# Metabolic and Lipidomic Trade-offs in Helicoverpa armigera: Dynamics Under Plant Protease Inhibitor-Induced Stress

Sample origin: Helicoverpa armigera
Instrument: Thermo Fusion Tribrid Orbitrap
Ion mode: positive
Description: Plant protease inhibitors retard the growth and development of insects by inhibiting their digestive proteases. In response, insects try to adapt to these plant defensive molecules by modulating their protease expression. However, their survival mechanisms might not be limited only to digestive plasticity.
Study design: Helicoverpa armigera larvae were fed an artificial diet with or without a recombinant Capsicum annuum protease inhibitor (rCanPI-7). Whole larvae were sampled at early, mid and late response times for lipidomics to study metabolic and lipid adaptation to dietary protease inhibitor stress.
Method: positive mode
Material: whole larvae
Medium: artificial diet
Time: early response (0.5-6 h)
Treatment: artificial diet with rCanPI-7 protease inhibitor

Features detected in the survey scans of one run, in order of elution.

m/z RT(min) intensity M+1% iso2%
774.5560 12.82 1.0e5 - -
1014.5611 12.82 9.5e4 - -
1054.6570 12.82 8.3e4 - -
429.0886 12.82 7.3e4 - -
849.6079 12.85 3.0e5 72 -
354.4092 12.85 2.8e5 - -
657.5434 12.85 2.7e5 - -
862.6289 12.85 2.4e5 81 -
626.6083 12.88 8.4e5 43 8
701.5475 12.88 5.5e5 54 -
668.6551 12.88 4.9e5 53 -
660.5900 12.88 4.6e5 39 -
568.5297 12.88 4.3e5 - -
295.2629 12.88 3.5e5 - -
907.7006 12.88 3.0e5 69 -
838.6190 12.88 2.7e5 - -
466.4981 12.88 2.6e5 - -
704.6164 12.88 2.2e5 - -
723.6045 12.88 1.5e5 - -
648.5903 12.88 1.5e5 - -
884.7043 12.88 1.4e5 - -
567.5347 12.88 1.2e5 - -
680.5824 12.91 1.2e6 45 -
682.6344 12.91 1.1e6 49 -
620.5979 12.91 5.8e5 52 -
768.6292 12.91 4.1e5 65 -
908.7334 12.91 3.7e5 62 -
721.5948 12.91 3.4e5 44 -
1188.0329 12.91 3.0e5 - -
755.5027 12.91 2.9e5 - -
818.6443 12.91 1.9e5 - -
632.5967 12.91 1.4e5 - -
648.6295 12.91 1.1e5 - -
311.1850 12.91 8.6e4 - -
593.5980 12.94 9.5e5 41 -
608.5978 12.94 7.1e5 37 -
602.5870 12.94 6.4e5 41 -
716.6401 12.94 5.7e5 57 -
590.5868 12.94 1.4e5 - -
758.2224 12.97 6.8e5 58 43
635.5010 12.97 4.3e5 - -
642.5678 12.97 2.5e5 43 -
882.7179 12.97 1.9e5 49 -
685.5373 12.97 1.1e5 - -
971.7789 12.97 1.1e5 - -
852.7286 12.97 9.8e4 77 -
295.2264 12.97 8.9e4 - -
687.5146 13.00 8.3e5 48 -
341.3047 13.00 6.7e5 21 -
605.5502 13.00 5.1e5 47 -
597.5453 13.00 5.1e5 41 -
623.5610 13.00 3.2e5 - -
782.6030 13.00 2.9e5 - -
508.5450 13.00 2.6e5 29 -
661.5173 13.00 2.4e5 - -
624.5644 13.00 2.2e5 - -
905.6052 13.00 1.4e5 - -
698.2546 13.00 1.4e5 - -
784.6819 13.03 6.4e5 53 -
877.7280 13.03 4.7e5 - -
832.7029 13.03 4.1e5 57 -
713.5309 13.03 2.2e5 41 -
706.5981 13.03 1.6e5 49 -
677.4858 13.03 1.6e5 - -
294.2505 13.03 1.3e5 - -
952.7081 13.03 1.1e5 - -
980.7680 13.03 1.0e5 68 -
756.5061 13.03 8.5e4 - -
337.2734 13.03 7.7e4 - -
1007.7876 13.03 6.8e4 - -
596.5615 13.07 5.4e5 - -
789.6444 13.07 4.0e5 - -
692.6189 13.07 3.7e5 - -
892.7601 13.07 2.4e5 52 -
1030.6573 13.07 2.0e5 46 -
894.7765 13.07 1.7e5 - -
997.7938 13.07 1.6e5 73 -
1023.8105 13.07 1.6e5 - -
553.5189 13.07 1.4e5 - -
692.6550 13.07 1.4e5 - -
958.7886 13.07 1.3e5 - -
631.5663 13.07 1.1e5 - -
923.7746 13.07 8.8e4 - -
872.7707 13.07 7.2e4 - -
671.5584 13.10 1.1e6 46 11
837.6173 13.10 9.7e5 - -
726.6397 13.10 5.9e5 47 -
610.6136 13.10 5.7e5 44 -
904.6011 13.10 2.2e5 - -
874.7861 13.10 1.9e5 - -
668.5829 13.10 1.8e5 48 -
918.7760 13.10 1.7e5 - -
570.5457 13.10 1.6e5 - -
552.5714 13.10 1.4e5 - -
888.5325 13.10 1.1e5 - -
1035.6129 13.10 1.1e5 87 -
744.6500 13.10 1.1e5 - -
858.7184 13.13 8.8e5 - -
661.5376 13.13 7.2e5 38 -
628.3745 13.13 5.1e5 - -
